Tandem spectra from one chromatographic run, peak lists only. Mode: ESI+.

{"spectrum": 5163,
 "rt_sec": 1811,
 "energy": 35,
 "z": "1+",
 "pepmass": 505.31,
 "data": [[488.99, 2], [487.99, 100], [487.31, 34], [486.53, 8], [482.18, 2], [481.14, 7], [470.27, 3], [460.41, 3], [459.34, 2], [449.41, 4], [432.09, 75], [431.46, 18], [414.02, 2], [360.15, 2]]}

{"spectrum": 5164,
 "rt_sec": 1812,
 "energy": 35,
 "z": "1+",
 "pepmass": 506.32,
 "data": [[488.93, 100], [487.90, 42], [482.10, 3], [481.13, 8], [474.41, 4], [473.09, 2], [470.90, 3], [462.41, 4], [461.36, 7], [460.25, 3], [450.37, 16], [449.46, 6], [433.14, 65], [431.98, 16], [405.26, 2], [399.12, 2], [360.06, 2]]}

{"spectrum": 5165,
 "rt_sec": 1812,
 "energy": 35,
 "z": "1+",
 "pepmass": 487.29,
 "data": [[477.85, 18], [469.38, 60], [468.25, 14], [451.23, 24], [450.39, 11], [443.33, 31], [442.34, 26], [441.22, 17], [431.09, 100], [423.16, 11], [412.90, 18], [398.76, 16], [379.69, 12], [359.21, 25], [353.40, 11], [344.27, 15], [341.03, 20], [237.14, 13]]}

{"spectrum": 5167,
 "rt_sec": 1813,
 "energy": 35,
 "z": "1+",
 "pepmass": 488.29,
 "data": [[470.32, 9], [469.20, 12], [468.41, 4], [452.12, 3], [451.24, 2], [442.10, 2], [441.21, 2], [432.10, 48], [431.02, 100], [414.07, 2], [413.10, 5], [360.14, 5], [359.10, 6], [342.03, 6], [341.11, 7], [309.10, 2]]}

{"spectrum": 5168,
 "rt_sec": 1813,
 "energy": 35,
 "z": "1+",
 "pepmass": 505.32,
 "data": [[487.97, 100], [487.27, 23], [486.59, 5], [481.15, 9], [469.79, 2], [461.37, 2], [460.34, 5], [449.37, 2], [432.03, 79], [431.05, 11]]}

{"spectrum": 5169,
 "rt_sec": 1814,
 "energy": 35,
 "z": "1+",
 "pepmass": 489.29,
 "data": [[472.66, 11], [471.36, 49], [470.53, 16], [456.11, 8], [454.56, 7], [453.56, 10], [443.34, 11], [433.02, 100], [432.20, 13], [430.21, 14], [426.24, 8], [414.98, 17], [403.39, 8], [361.22, 11], [343.04, 27], [325.20, 7], [311.20, 10], [237.26, 8]]}

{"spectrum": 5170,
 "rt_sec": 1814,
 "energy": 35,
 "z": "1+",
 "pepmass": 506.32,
 "data": [[488.97, 100], [488.06, 31], [482.03, 2], [481.18, 3], [474.57, 2], [473.42, 5], [461.32, 5], [450.38, 10], [433.06, 68], [432.39, 13], [415.32, 2]]}

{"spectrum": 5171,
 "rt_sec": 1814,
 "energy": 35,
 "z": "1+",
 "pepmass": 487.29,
 "data": [[478.09, 22], [470.06, 14], [469.13, 100], [456.31, 12], [451.37, 20], [443.47, 18], [442.21, 12], [441.33, 22], [431.00, 75], [427.31, 12], [424.88, 11], [412.84, 19], [402.10, 16], [398.98, 11], [359.05, 14], [266.40, 10], [255.33, 10], [220.93, 10]]}

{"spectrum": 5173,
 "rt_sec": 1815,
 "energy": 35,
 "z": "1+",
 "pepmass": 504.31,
 "data": [[489.07, 74], [487.97, 100], [487.26, 18], [470.35, 2], [469.38, 2], [462.35, 5], [461.29, 3], [460.47, 3], [451.42, 7], [450.37, 2], [433.07, 49], [432.18, 64], [431.46, 11], [360.71, 2], [249.17, 2]]}

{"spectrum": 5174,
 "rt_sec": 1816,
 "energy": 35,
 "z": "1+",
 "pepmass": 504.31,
 "data": [[495.61, 2], [489.33, 3], [487.86, 100], [486.83, 6], [485.05, 2], [481.03, 4], [473.28, 4], [468.93, 2], [460.42, 4], [459.64, 3], [449.05, 2], [440.33, 2], [432.20, 48], [431.50, 9], [417.71, 2], [415.91, 3], [359.63, 4], [358.40, 2]]}

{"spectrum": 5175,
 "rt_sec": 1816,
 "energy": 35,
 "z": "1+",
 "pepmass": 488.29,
 "data": [[471.30, 32], [470.24, 100], [469.29, 47], [452.55, 37], [444.37, 17], [443.50, 22], [442.78, 31], [435.10, 28], [432.08, 93], [430.92, 20], [425.50, 28], [424.84, 33], [407.30, 28], [381.59, 17], [360.06, 34], [342.07, 35], [324.34, 17], [298.74, 17]]}

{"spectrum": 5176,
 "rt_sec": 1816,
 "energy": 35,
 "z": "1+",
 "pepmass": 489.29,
 "data": [[473.09, 17], [472.18, 33], [471.29, 100], [470.65, 19], [453.63, 34], [445.23, 15], [444.33, 45], [443.16, 19], [435.34, 10], [433.19, 40], [431.15, 20], [426.44, 11], [423.39, 10], [417.64, 13], [415.06, 23], [413.36, 10], [361.23, 17], [343.21, 11]]}

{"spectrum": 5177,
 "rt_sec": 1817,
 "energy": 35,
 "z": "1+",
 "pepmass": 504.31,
 "data": [[494.85, 6], [488.08, 5], [486.96, 100], [486.20, 47], [481.30, 7], [472.31, 8], [469.32, 5], [468.40, 15], [459.34, 19], [458.44, 14], [448.24, 7], [442.46, 6], [441.05, 12], [431.07, 93], [428.58, 6], [424.03, 5], [423.03, 15], [361.31, 8]]}

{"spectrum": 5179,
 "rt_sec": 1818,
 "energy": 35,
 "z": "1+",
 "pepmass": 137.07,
 "data": [[120.08, 14], [118.95, 9], [118.10, 3], [117.18, 2], [116.27, 2], [109.99, 2], [109.04, 3], [95.02, 8], [91.03, 7], [90.02, 100], [89.05, 30], [80.99, 8]]}

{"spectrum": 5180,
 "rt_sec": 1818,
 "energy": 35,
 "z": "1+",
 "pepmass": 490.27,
 "data": [[480.96, 28], [474.18, 15], [473.07, 26], [472.27, 100], [455.05, 33], [454.29, 17], [446.55, 33], [445.21, 56], [444.48, 27], [437.10, 19], [432.07, 31], [427.15, 19], [425.39, 14], [417.79, 13], [408.97, 15], [389.55, 14], [385.54, 13], [361.97, 14]]}

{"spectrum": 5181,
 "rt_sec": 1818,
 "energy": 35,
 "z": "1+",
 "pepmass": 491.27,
 "data": [[481.88, 19], [474.20, 26], [473.27, 100], [458.91, 9], [456.11, 11], [455.16, 15], [447.19, 32], [446.30, 46], [444.77, 12], [437.97, 12], [433.13, 17], [431.33, 16], [430.32, 9], [429.32, 10], [426.42, 20], [418.34, 10], [256.20, 10], [237.30, 27]]}

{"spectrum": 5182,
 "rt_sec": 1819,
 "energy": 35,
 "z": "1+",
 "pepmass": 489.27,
 "data": [[479.76, 17], [472.01, 29], [471.27, 100], [470.47, 26], [461.42, 15], [454.19, 14], [453.53, 20], [445.27, 18], [444.35, 28], [435.95, 19], [432.96, 14], [432.13, 9], [431.20, 32], [425.39, 10], [383.36, 13], [343.16, 17], [217.10, 17], [197.17, 11]]}

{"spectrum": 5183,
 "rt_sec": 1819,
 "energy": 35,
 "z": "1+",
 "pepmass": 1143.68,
 "data": [[1127.38, 54], [1109.37, 52], [1101.23, 82], [1100.61, 86], [1091.05, 42], [1085.77, 47], [1083.14, 67], [1069.25, 44], [994.58, 40], [985.16, 40], [959.00, 92], [902.88, 64], [894.14, 40], [709.76, 47], [686.34, 58], [658.33, 62], [554.41, 49], [541.55, 100]]}

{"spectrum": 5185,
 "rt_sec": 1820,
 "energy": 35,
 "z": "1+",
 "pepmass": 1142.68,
 "data": [[994.20, 29], [993.16, 73], [992.12, 100], [991.12, 74], [990.17, 23], [808.16, 26], [807.08, 42], [806.15, 24], [790.34, 49], [789.40, 63], [788.27, 58], [787.05, 26], [645.36, 25], [644.32, 26], [643.43, 19], [627.30, 31], [626.27, 36], [625.18, 31]]}

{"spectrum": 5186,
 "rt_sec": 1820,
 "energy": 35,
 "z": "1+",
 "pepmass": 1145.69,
 "data": [[1101.15, 100], [1034.22, 28], [1025.10, 65], [1013.56, 22], [1008.55, 44], [975.08, 25], [922.76, 29], [907.12, 38], [890.37, 27], [827.80, 38], [825.40, 36], [733.48, 22], [658.32, 24], [632.64, 30], [576.47, 30], [520.17, 26], [508.20, 39], [456.60, 82]]}

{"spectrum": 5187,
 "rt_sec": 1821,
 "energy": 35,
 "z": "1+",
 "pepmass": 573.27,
 "data": [[557.40, 5], [543.32, 77], [542.09, 100], [530.32, 2], [511.32, 6], [510.30, 21], [448.24, 6], [447.20, 15], [446.22, 18], [445.19, 8], [416.27, 2], [414.36, 3]]}

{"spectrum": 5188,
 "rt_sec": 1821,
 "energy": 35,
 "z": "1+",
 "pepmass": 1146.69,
 "data": [[1102.73, 39], [1090.02, 58], [1084.46, 39], [1083.48, 40], [1079.13, 57], [1057.46, 19], [1041.07, 32], [1040.13, 26], [1013.07, 42], [976.54, 100], [952.68, 22], [934.86, 26], [864.24, 21], [800.75, 25], [783.50, 41], [754.19, 19], [702.18, 35], [647.16, 26]]}

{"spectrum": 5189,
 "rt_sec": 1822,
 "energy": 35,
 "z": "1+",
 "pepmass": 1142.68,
 "data": [[1125.37, 100], [1107.86, 38], [1098.44, 63], [1059.17, 49], [992.55, 36], [962.57, 42], [919.45, 41], [873.37, 36], [833.90, 81], [825.32, 43], [821.88, 40], [809.62, 35], [787.33, 45], [617.08, 36], [598.60, 48], [552.14, 50], [447.50, 75], [429.73, 49]]}

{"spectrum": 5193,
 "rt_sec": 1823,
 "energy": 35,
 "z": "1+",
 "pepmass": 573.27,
 "data": [[557.30, 4], [543.29, 91], [542.11, 100], [530.47, 2], [529.57, 3], [511.24, 5], [510.28, 28], [449.07, 3], [448.18, 4], [447.25, 14], [446.30, 20], [445.27, 9]]}

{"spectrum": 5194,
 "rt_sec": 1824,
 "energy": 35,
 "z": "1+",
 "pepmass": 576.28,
 "data": [[558.40, 5], [557.47, 2], [544.30, 88], [543.16, 100], [542.49, 14], [531.38, 2], [512.30, 6], [511.22, 28], [449.17, 6], [448.23, 16], [447.32, 27], [446.38, 17], [415.37, 4], [414.49, 3]]}

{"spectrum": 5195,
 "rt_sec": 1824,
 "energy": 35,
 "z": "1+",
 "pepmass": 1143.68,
 "data": [[1127.92, 26], [1101.04, 30], [1100.19, 28], [1085.71, 42], [1076.01, 97], [1056.47, 37], [1040.27, 41], [1038.81, 32], [1004.17, 48], [1000.30, 23], [998.02, 100], [863.71, 29], [758.19, 33], [644.66, 44], [596.46, 23], [574.50, 23], [515.09, 22], [444.62, 33]]}

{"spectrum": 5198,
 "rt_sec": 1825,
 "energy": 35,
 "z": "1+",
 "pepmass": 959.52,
 "data": [[942.94, 46], [941.63, 51], [916.62, 24], [915.55, 93], [914.55, 78], [909.68, 28], [904.86, 28], [839.14, 34], [830.53, 23], [814.37, 33], [813.17, 100], [762.29, 58], [645.99, 42], [621.91, 24], [616.41, 35], [615.27, 22], [606.40, 25], [511.61, 27]]}

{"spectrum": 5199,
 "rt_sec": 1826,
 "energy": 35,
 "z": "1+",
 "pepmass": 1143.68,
 "data": [[1128.35, 25], [1127.69, 100], [1107.31, 65], [1101.65, 39], [1099.98, 23], [1083.31, 66], [1059.23, 27], [1050.04, 85], [1040.81, 22], [1013.95, 64], [1000.41, 18], [997.55, 21], [988.70, 54], [960.92, 25], [821.98, 20], [800.94, 52], [700.21, 37], [516.55, 18]]}

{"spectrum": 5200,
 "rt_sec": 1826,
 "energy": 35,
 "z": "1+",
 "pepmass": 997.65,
 "data": [[955.72, 23], [954.66, 95], [929.00, 33], [926.12, 100], [923.74, 61], [868.59, 30], [851.58, 44], [850.27, 37], [847.54, 38], [846.51, 49], [845.49, 29], [749.51, 45], [691.31, 35], [690.30, 40], [666.16, 21], [603.58, 28], [482.53, 21], [336.26, 22]]}

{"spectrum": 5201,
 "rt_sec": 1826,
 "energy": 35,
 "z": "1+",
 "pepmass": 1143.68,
 "data": [[1109.24, 46], [1081.79, 47], [1080.68, 60], [1068.28, 56], [1066.46, 100], [1043.83, 41], [1022.49, 47], [1006.95, 63], [998.84, 39], [959.57, 74], [948.96, 56], [878.06, 63], [830.85, 60], [828.73, 48], [797.85, 39], [649.55, 50], [571.38, 44], [418.40, 40]]}

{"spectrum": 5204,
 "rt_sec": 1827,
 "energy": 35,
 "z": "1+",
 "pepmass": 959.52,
 "data": [[942.38, 19], [941.76, 33], [929.25, 25], [899.44, 32], [898.43, 14], [865.93, 11], [830.35, 18], [829.39, 46], [814.19, 100], [676.35, 12], [655.68, 27], [647.24, 12], [634.31, 52], [622.29, 20], [616.12, 32], [457.49, 33], [440.41, 37], [438.31, 13]]}

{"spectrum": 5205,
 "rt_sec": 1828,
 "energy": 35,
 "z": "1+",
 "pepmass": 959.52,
 "data": [[943.86, 25], [942.89, 48], [916.40, 11], [913.58, 9], [903.85, 14], [901.36, 14], [900.44, 25], [899.40, 100], [859.45, 27], [830.27, 23], [829.08, 9], [817.37, 11], [749.36, 8], [724.33, 10], [698.14, 9], [655.63, 73], [617.55, 10], [556.53, 11]]}

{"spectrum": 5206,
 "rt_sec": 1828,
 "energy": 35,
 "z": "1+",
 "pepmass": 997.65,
 "data": [[955.53, 19], [954.70, 33], [939.68, 33], [938.53, 31], [926.00, 100], [924.08, 41], [853.44, 29], [851.69, 19], [850.59, 69], [848.57, 18], [831.68, 22], [829.65, 19], [792.86, 31], [731.37, 32], [601.62, 18], [513.48, 19], [499.12, 20], [431.34, 17]]}

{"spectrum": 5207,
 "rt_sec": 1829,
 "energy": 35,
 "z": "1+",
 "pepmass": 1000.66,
 "data": [[981.87, 28], [968.30, 49], [955.48, 100], [926.66, 25], [924.79, 28], [923.97, 42], [912.65, 29], [876.45, 23], [848.41, 33], [843.50, 30], [832.73, 28], [745.49, 22], [672.42, 38], [646.81, 28], [588.03, 85], [547.36, 22], [533.39, 37], [377.91, 33]]}

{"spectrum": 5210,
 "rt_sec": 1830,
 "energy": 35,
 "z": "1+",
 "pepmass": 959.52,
 "data": [[943.63, 42], [942.46, 49], [915.88, 22], [903.53, 23], [901.49, 48], [899.69, 59], [872.19, 22], [859.43, 20], [829.32, 36], [812.91, 18], [781.64, 23], [751.59, 20], [739.70, 18], [655.53, 100], [646.09, 25], [645.23, 18], [637.57, 24], [440.37, 18]]}

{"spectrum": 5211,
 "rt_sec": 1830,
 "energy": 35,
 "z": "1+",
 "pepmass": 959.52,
 "data": [[943.27, 21], [916.38, 12], [903.54, 6], [901.60, 16], [900.66, 16], [899.53, 96], [883.25, 10], [873.17, 10], [860.60, 6], [859.70, 24], [830.21, 17], [817.63, 6], [814.62, 11], [711.65, 6], [697.55, 12], [656.56, 22], [655.50, 100], [637.47, 13]]}

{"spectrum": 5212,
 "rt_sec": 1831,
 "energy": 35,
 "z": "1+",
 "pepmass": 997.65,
 "data": [[981.56, 30], [980.82, 36], [967.49, 40], [954.12, 52], [953.02, 35], [931.62, 32], [926.14, 51], [875.58, 35], [868.35, 45], [847.67, 38], [832.76, 45], [831.58, 100], [813.70, 39], [781.71, 43], [690.59, 32], [686.26, 29], [660.22, 32], [522.46, 28]]}

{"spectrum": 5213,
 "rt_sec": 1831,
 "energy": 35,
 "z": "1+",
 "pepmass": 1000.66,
 "data": [[984.66, 22], [981.71, 16], [968.55, 24], [967.69, 17], [956.81, 44], [955.64, 100], [944.56, 17], [938.61, 26], [926.59, 23], [868.20, 18], [849.95, 27], [848.13, 22], [846.59, 30], [832.54, 23], [821.72, 21], [689.42, 29], [687.53, 41], [431.91, 20]]}

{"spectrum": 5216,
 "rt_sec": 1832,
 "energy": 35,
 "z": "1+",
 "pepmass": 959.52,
 "data": [[943.41, 15], [941.78, 9], [915.58, 13], [910.01, 11], [902.15, 14], [901.31, 15], [899.56, 79], [872.36, 21], [859.86, 11], [829.17, 100], [813.09, 33], [655.47, 80], [646.07, 24], [645.25, 30], [634.18, 10], [632.92, 14], [615.14, 20], [457.32, 10]]}

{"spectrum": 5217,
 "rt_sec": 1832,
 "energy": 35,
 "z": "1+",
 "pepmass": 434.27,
 "data": [[417.12, 55], [390.31, 46], [389.21, 37], [372.33, 23], [371.63, 24], [293.11, 23], [292.17, 66], [291.12, 91], [290.20, 76], [257.04, 36], [256.05, 50], [255.05, 42], [238.07, 40], [236.93, 34], [147.10, 29], [146.09, 64], [145.14, 100], [144.21, 52]]}

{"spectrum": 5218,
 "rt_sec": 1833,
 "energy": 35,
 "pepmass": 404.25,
 "data": [[369.02, 100], [368.06, 74], [367.30, 11], [359.32, 11], [351.04, 67], [350.07, 37], [341.25, 27], [339.19, 20], [338.53, 24], [265.73, 5], [264.91, 12], [263.97, 8], [257.17, 21], [256.08, 14], [239.04, 65], [237.96, 35], [133.04, 6], [131.99, 10]]}

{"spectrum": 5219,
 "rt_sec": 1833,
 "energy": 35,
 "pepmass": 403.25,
 "data": [[385.43, 4], [368.04, 100], [367.26, 55], [366.40, 7], [358.25, 4], [350.11, 70], [349.31, 25], [339.06, 8], [337.91, 16], [329.39, 4], [265.27, 4], [264.48, 4], [256.11, 22], [255.18, 12], [238.07, 78], [237.07, 19], [131.99, 8], [131.03, 8]]}

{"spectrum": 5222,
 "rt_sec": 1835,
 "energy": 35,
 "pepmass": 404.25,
 "data": [[368.91, 100], [367.93, 53], [367.00, 6], [360.38, 5], [359.24, 13], [351.23, 57], [350.26, 40], [341.25, 30], [339.28, 22], [338.50, 25], [265.37, 10], [264.42, 9], [257.09, 19], [256.23, 12], [239.09, 60], [237.98, 31], [133.09, 6], [131.98, 12]]}

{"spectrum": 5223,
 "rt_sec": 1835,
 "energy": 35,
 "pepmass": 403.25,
 "data": [[385.54, 5], [367.97, 100], [366.91, 26], [359.25, 4], [358.32, 4], [357.13, 4], [350.08, 64], [349.14, 14], [338.35, 12], [337.54, 9], [264.72, 3], [256.16, 20], [255.17, 6], [238.12, 55], [237.23, 17], [220.20, 3], [132.04, 7], [131.00, 7]]}

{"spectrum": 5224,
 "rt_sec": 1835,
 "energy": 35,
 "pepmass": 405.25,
 "data": [[387.20, 14], [370.02, 69], [369.38, 25], [361.25, 12], [360.26, 20], [352.23, 54], [351.58, 17], [342.38, 12], [340.70, 8], [339.87, 100], [330.99, 12], [318.49, 9], [265.77, 27], [265.02, 17], [258.10, 19], [240.11, 60], [239.09, 9], [133.10, 13]]}

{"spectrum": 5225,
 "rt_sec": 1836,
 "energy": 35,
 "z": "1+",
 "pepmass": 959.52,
 "data": [[942.75, 9], [924.35, 16], [914.70, 10], [903.60, 9], [902.45, 11], [901.40, 10], [899.62, 100], [872.51, 42], [829.31, 78], [814.09, 17], [697.70, 11], [682.22, 8], [655.50, 82], [647.06, 13], [645.80, 18], [637.54, 16], [632.84, 15], [619.75, 9]]}

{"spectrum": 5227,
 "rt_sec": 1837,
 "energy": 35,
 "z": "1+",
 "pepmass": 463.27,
 "data": [[445.25, 17], [417.08, 11], [356.98, 26], [355.87, 100], [354.91, 81], [354.09, 30], [338.15, 16], [337.01, 20], [320.13, 14], [318.95, 15], [296.98, 34], [296.09, 44], [295.16, 20], [256.97, 14], [255.98, 30], [254.97, 32], [238.09, 31], [237.26, 24]]}

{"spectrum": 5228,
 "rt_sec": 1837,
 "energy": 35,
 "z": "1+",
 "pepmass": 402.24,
 "data": [[386.31, 9], [385.49, 6], [369.07, 100], [368.12, 46], [359.17, 27], [351.11, 78], [350.00, 17], [341.27, 73], [339.34, 13], [338.68, 14], [330.03, 8], [323.16, 6], [257.12, 19], [255.98, 10], [239.24, 47], [238.54, 29], [133.03, 6], [132.11, 10]]}

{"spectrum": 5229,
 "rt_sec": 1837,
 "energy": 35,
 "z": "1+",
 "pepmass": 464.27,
 "data": [[447.00, 10], [446.13, 16], [419.18, 12], [406.22, 8], [401.20, 7], [383.34, 8], [356.93, 100], [356.26, 28], [339.16, 18], [321.23, 18], [298.15, 25], [297.35, 32], [296.36, 9], [257.04, 55], [255.97, 15], [239.17, 35], [238.24, 13], [171.25, 28]]}

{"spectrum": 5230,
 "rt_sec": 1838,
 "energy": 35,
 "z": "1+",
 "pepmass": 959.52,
 "data": [[940.54, 23], [914.62, 55], [913.85, 50], [873.96, 23], [871.49, 29], [870.50, 22], [828.39, 28], [827.68, 27], [813.26, 15], [664.45, 19], [663.32, 65], [656.64, 17], [646.28, 32], [645.23, 100], [614.48, 18], [589.42, 17], [575.21, 23], [483.92, 19]]}

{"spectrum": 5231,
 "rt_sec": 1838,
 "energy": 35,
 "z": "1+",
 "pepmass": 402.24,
 "data": [[394.08, 6], [386.01, 7], [385.16, 19], [368.08, 100], [367.17, 14], [359.28, 6], [358.11, 13], [350.13, 68], [340.29, 6], [339.28, 6], [338.58, 5], [329.34, 6], [256.12, 17], [255.29, 7], [238.05, 53], [236.90, 6], [220.12, 4], [132.11, 6]]}

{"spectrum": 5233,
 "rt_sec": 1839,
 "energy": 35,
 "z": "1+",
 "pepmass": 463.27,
 "data": [[445.25, 17], [444.35, 26], [356.92, 32], [355.85, 100], [354.92, 86], [354.08, 33], [338.07, 16], [337.21, 18], [320.14, 16], [297.03, 31], [296.10, 40], [295.28, 25], [256.07, 30], [255.26, 33], [254.55, 20], [238.07, 32], [237.12, 25], [171.27, 16]]}

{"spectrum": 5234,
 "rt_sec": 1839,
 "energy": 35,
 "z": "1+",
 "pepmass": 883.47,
 "data": [[867.25, 5], [840.40, 13], [839.50, 12], [620.28, 28], [619.23, 100], [602.29, 7], [601.32, 21], [600.58, 5], [572.23, 11], [571.04, 35], [531.30, 7], [516.28, 8], [515.23, 34], [502.30, 8], [501.21, 33], [487.19, 15], [319.25, 6], [275.21, 8]]}

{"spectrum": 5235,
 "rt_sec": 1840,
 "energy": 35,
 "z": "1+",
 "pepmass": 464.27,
 "data": [[446.22, 23], [445.22, 8], [419.31, 8], [406.33, 10], [400.90, 9], [356.79, 100], [355.42, 10], [339.26, 16], [336.25, 14], [332.22, 9], [321.13, 16], [298.08, 27], [297.01, 29], [257.03, 34], [255.96, 9], [238.88, 38], [233.23, 10], [171.12, 39]]}

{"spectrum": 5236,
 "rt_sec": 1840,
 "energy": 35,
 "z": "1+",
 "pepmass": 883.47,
 "data": [[866.47, 11], [840.62, 6], [839.53, 32], [838.82, 8], [795.77, 6], [619.28, 100], [601.15, 25], [589.18, 9], [572.31, 16], [571.20, 36], [516.03, 17], [515.08, 38], [502.35, 9], [501.17, 38], [488.23, 6], [487.21, 13], [468.93, 7], [275.32, 10]]}

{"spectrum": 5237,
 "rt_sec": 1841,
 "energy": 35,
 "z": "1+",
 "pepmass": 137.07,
 "data": [[120.04, 6], [118.99, 5], [108.97, 4], [94.93, 8], [90.98, 4], [90.00, 100], [81.07, 6]]}

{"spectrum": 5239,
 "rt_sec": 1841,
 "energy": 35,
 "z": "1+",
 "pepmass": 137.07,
 "data": [[120.07, 12], [119.07, 9], [118.06, 3], [115.28, 2], [110.02, 3], [109.02, 5], [95.05, 10], [91.07, 8], [89.98, 100], [88.99, 30], [81.09, 7]]}

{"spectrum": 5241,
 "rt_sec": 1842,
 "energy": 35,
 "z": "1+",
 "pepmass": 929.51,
 "data": [[885.53, 5], [884.54, 15], [883.81, 15], [840.49, 4], [664.36, 34], [663.22, 100], [646.15, 14], [645.14, 19], [616.39, 15], [615.21, 23], [589.25, 4], [575.27, 5], [560.20, 6], [559.04, 24], [546.34, 6], [545.22, 14], [531.15, 10], [468.94, 4]]}

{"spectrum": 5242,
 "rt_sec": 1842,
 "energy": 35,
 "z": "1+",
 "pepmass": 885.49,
 "data": [[867.94, 7], [867.20, 9], [840.45, 39], [620.30, 25], [619.28, 100], [601.16, 23], [590.36, 14], [589.48, 29], [588.87, 16], [571.95, 8], [571.00, 21], [516.06, 16], [514.94, 18], [513.75, 9], [501.24, 24], [439.37, 9], [289.34, 8], [275.30, 20]]}

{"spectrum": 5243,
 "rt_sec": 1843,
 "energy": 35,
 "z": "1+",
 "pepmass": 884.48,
 "data": [[840.51, 26], [839.54, 100], [838.37, 11], [795.38, 24], [619.36, 90], [601.13, 20], [590.19, 18], [589.14, 82], [572.11, 19], [571.17, 51], [515.07, 23], [514.41, 15], [501.25, 33], [487.32, 13], [469.31, 13], [439.51, 12], [279.08, 13], [275.27, 30]]}

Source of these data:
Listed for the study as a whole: Medicago truncatula, blank sample
Acquired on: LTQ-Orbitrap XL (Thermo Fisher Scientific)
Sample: tissue: shoot; organism: Medicago truncatula; treatment: 13C-labeled; cultivar: Jemalong A17
Dataset: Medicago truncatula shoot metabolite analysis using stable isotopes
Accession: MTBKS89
